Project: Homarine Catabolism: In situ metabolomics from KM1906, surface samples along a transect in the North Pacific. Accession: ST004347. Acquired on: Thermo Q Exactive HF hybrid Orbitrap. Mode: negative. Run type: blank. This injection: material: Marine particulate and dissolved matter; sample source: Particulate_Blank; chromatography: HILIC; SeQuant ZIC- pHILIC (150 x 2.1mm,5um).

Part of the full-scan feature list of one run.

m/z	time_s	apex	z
107.024	615	6.3e4	-
92.024	615	1.6e5	-
145.051	615	1.4e5	-
242.176	615	7.4e4	-
65.997	615	6.3e4	-
133.051	615	5.9e4	-
100.039	616	4.9e4	-
172.007	616	4.7e4	-
123.982	616	4.3e4	-
129.018	617	1.5e5	-
167.057	617	5.8e4	-
141.000	618	2.5e5	-
132.056	619	2.7e5	-
112.998	619	8.5e4	-
258.921	619	6.7e4	-
300.980	619	6.5e4	-
150.959	620	6.6e4	-
137.940	621	2.0e5	-
189.077	621	9.5e4	-
61.001	622	1.8e5	-
128.034	622	5.9e4	-
293.177	624	7.9e4	-
337.906	625	1.7e5	-
196.903	625	9.9e4	-
214.934	625	6.2e4	-
163.062	625	1.2e5	-
136.051	625	1.1e5	-
341.109	625	7.0e4	-
88.003	626	4.3e4	-
71.013	628	1.8e5	-
188.954	628	4.9e4	-
61.001	629	2.1e5	-
118.926	629	5.0e4	-
96.984	631	2.3e5	-
187.061	631	9.5e4	-
227.202	632	7.7e4	-
114.019	632	5.5e4	-
109.941	632	5.3e4	-
87.008	632	5.1e4	-
135.982	634	3.1e4	-
227.013	635	1.1e5	-
114.935	635	9.2e4	-
94.963	635	5.3e4	-
102.988	635	5.1e4	-
146.024	637	5.7e4	-
174.974	637	5.6e4	-
61.001	638	1.6e5	-
116.949	638	9.3e4	-
256.947	638	7.8e4	-
212.017	639	1.2e5	-
95.984	640	7.0e4	-
149.962	640	6.4e4	-
99.925	640	6.3e4	-
283.630	640	5.4e4	-
112.998	642	7.2e4	-
93.017	642	5.4e4	-
145.051	643	2.2e5	-
136.051	643	1.8e5	-
134.035	643	1.6e5	-
120.056	643	1.6e5	-
130.040	643	1.2e5	-
81.045	643	9.8e4	-
110.035	643	9.3e4	-
270.066	643	6.7e4	-
212.235	644	2.0e5	-
203.093	644	5.2e4	-
91.021	645	2.3e5	-
156.000	645	1.2e5	-
145.061	646	5.5e4	-
186.078	647	6.3e4	-
195.038	647	6.2e4	-
78.973	647	5.2e4	-
238.949	647	4.7e4	-
150.958	647	4.6e4	-
135.035	647	4.5e4	-
341.109	648	7.6e4	-
211.912	650	2.6e5	-
212.240	650	1.5e5	-
118.040	650	5.6e4	-
63.961	650	5.0e4	-
72.008	650	4.5e4	-
121.051	651	1.2e5	-
95.028	651	8.4e4	-
114.019	651	6.9e4	-
336.327	651	6.4e4	-
219.175	652	6.0e4	-
61.027	653	6.0e4	-
227.057	654	8.0e4	-
61.036	654	7.1e4	-
283.630	654	5.5e4	-
91.029	656	2.5e5	-
68.013	656	2.1e5	-
82.029	656	1.7e5	-
157.051	656	1.3e5	-
163.062	656	1.0e5	-
111.055	656	8.1e4	-
108.019	656	5.8e4	-
72.992	656	5.7e4	-
211.063	656	5.1e4	-
336.899	656	5.4e4	-
65.997	657	9.3e4	-
206.163	657	7.8e4	-
281.249	657	7.0e4	-
87.008	657	5.8e4	-
242.176	657	5.4e4	-
311.902	658	1.3e5	-
293.891	658	1.2e5	-
116.949	658	1.1e5	-
94.931	658	1.1e5	-
94.963	658	5.8e4	-
156.943	659	3.0e5	-
148.051	659	1.5e5	-
209.934	659	1.1e5	-
118.040	659	1.1e5	-
130.040	659	9.7e4	-
109.941	659	4.9e4	-
473.283	660	5.8e4	-
152.970	661	2.6e5	-
156.000	661	1.5e5	-
212.938	661	1.3e5	-
192.911	661	1.2e5	-
312.899	661	1.0e5	-
146.024	661	6.0e4	-
78.973	661	5.7e4	-
157.086	661	4.7e4	-
233.924	662	2.5e5	-
150.937	662	1.7e5	-
234.921	662	1.7e5	-
175.061	662	1.1e5	-
129.055	662	7.1e4	-
214.934	662	6.7e4	-
172.007	662	5.4e4	-
370.869	663	1.2e5	-
170.996	663	6.9e4	-
364.890	664	7.1e4	-
99.925	664	4.7e4	-
199.007	665	1.0e5	-
142.962	665	5.5e4	-
145.051	666	3.2e5	-
78.966	666	2.6e5	-
148.051	666	2.1e5	-
130.040	666	2.0e5	-
171.067	666	1.9e5	-
131.035	666	1.8e5	-
136.957	666	1.6e5	-
118.040	666	1.6e5	-
166.022	666	1.4e5	-
133.051	666	1.4e5	-
173.045	666	1.1e5	-
136.936	666	9.6e4	-
273.883	666	7.7e4	-
94.931	666	6.5e4	-
65.997	666	6.4e4	-
161.045	666	1.2e5	-
173.961	666	6.5e4	-
63.961	666	5.0e4	-
137.940	667	2.0e5	-
227.013	667	1.2e5	-
194.939	667	6.8e4	-
341.109	667	6.4e4	-
87.008	667	5.4e4	-
96.984	668	2.7e5	-
294.889	668	8.6e4	-
61.017	669	2.7e5	-
61.001	669	2.1e5	-
212.236	669	1.3e5	-
61.037	669	6.3e4	-
473.283	669	6.3e4	-
215.083	670	5.8e4	-
128.034	671	7.5e4	-
93.017	672	5.1e4	-
214.934	674	7.7e4	-
139.031	674	6.4e4	-
208.950	674	5.6e4	-
82.029	675	3.0e5	-
65.013	675	2.6e5	-
68.013	675	2.5e5	-
92.024	675	2.3e5	-
100.985	675	2.3e5	-
134.035	675	2.3e5	-
141.000	675	2.2e5	-
105.045	675	2.1e5	-
150.066	675	1.9e5	-
81.045	675	1.7e5	-
123.055	675	1.6e5	-
122.034	675	1.4e5	-
95.024	675	1.4e5	-
137.035	675	8.4e4	-
111.019	675	7.3e4	-
94.029	675	5.9e4	-
96.008	675	5.8e4	-
163.062	676	1.8e5	-
136.051	676	1.7e5	-
114.019	676	7.7e4	-
99.925	676	6.5e4	-
61.037	676	4.7e4	-
123.936	676	4.5e4	-
270.929	676	7.4e4	-
77.968	677	3.0e5	-
156.000	677	1.2e5	-
